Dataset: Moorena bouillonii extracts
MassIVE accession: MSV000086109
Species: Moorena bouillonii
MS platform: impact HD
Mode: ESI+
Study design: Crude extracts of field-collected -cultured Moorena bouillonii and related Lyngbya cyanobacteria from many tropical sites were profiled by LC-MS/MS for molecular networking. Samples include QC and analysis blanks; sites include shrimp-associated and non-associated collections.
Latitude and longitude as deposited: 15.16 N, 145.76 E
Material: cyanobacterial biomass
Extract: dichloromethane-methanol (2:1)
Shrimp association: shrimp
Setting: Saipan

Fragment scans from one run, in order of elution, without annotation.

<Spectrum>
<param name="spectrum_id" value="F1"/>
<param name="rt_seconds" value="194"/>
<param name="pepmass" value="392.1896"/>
<mz_values>392.189 356.219 263.149 249.069 231.052 226.028 225.029 131.061 120.016 105.040</mz_values>
<intensity_values>100 4 2 2 4 3 4 2 4 3</intensity_values>
</Spectrum>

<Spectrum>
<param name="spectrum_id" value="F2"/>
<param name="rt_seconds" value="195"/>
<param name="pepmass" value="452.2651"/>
<mz_values>418.285 417.291 416.287 398.275 386.256 385.256 384.260 380.308 120.075 102.063</mz_values>
<intensity_values>32 23 100 8 9 7 24 7 37 70</intensity_values>
</Spectrum>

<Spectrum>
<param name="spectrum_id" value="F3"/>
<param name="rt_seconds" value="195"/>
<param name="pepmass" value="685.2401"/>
<mz_values>641.249 639.249 623.238 622.244 621.239 603.313 559.322 403.214 276.111 248.114</mz_values>
<intensity_values>45 46 98 32 100 75 82 31 49 49</intensity_values>
</Spectrum>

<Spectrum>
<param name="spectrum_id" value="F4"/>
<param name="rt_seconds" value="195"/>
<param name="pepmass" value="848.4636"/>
<mz_values>848.464 709.345 708.345 595.281 594.280 593.282 484.182 483.318 444.187 412.159</mz_values>
<intensity_values>100 3 7 1 3 8 1 1 2 1</intensity_values>
</Spectrum>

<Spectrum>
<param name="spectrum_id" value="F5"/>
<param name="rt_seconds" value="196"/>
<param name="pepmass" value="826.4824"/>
<mz_values>571.293 444.190 384.287 383.284 359.134 256.177 213.143 156.079 128.082 116.044</mz_values>
<intensity_values>38 66 25 100 29 43 28 59 21 21</intensity_values>
</Spectrum>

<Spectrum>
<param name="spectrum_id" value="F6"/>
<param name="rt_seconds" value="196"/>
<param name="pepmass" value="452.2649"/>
<mz_values>418.284 417.290 416.286 398.276 385.254 384.260 120.075 102.063 88.045 70.031</mz_values>
<intensity_values>34 27 100 9 9 26 43 83 9 6</intensity_values>
</Spectrum>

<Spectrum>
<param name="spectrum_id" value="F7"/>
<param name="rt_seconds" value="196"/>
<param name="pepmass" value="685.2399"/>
<mz_values>641.249 639.251 624.239 623.238 622.241 621.240 603.313 559.323 276.110 248.114</mz_values>
<intensity_values>48 41 37 100 37 99 77 88 51 52</intensity_values>
</Spectrum>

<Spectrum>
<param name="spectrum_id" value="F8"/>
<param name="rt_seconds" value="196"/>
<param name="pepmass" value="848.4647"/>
<mz_values>848.464 709.346 708.345 594.281 593.279 537.257 515.343 484.192 483.315 412.163</mz_values>
<intensity_values>100 2 6 2 8 1 2 1 2 2</intensity_values>
</Spectrum>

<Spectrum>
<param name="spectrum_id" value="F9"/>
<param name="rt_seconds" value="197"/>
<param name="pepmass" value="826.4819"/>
<mz_values>826.481 571.294 444.190 384.286 383.283 359.135 256.177 213.142 156.080 116.044</mz_values>
<intensity_values>18 34 61 23 100 27 38 26 56 20</intensity_values>
</Spectrum>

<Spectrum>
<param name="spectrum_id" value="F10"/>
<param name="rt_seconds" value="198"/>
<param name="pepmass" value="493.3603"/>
<mz_values>382.307 381.303 363.292 334.228 316.217 254.198 236.185 114.036 113.032 100.082</mz_values>
<intensity_values>11 36 6 11 13 31 13 7 100 6</intensity_values>
</Spectrum>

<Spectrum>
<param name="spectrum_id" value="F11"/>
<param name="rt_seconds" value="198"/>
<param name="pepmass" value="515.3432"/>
<mz_values>515.342 390.246 389.242 388.239 276.181</mz_values>
<intensity_values>43 3 25 100 4</intensity_values>
</Spectrum>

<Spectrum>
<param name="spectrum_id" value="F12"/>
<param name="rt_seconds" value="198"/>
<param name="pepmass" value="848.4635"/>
<mz_values>848.465 710.350 709.349 708.343 593.279 516.350 515.341 444.190 412.159 388.240</mz_values>
<intensity_values>100 2 4 5 5 6 18 2 3 3</intensity_values>
</Spectrum>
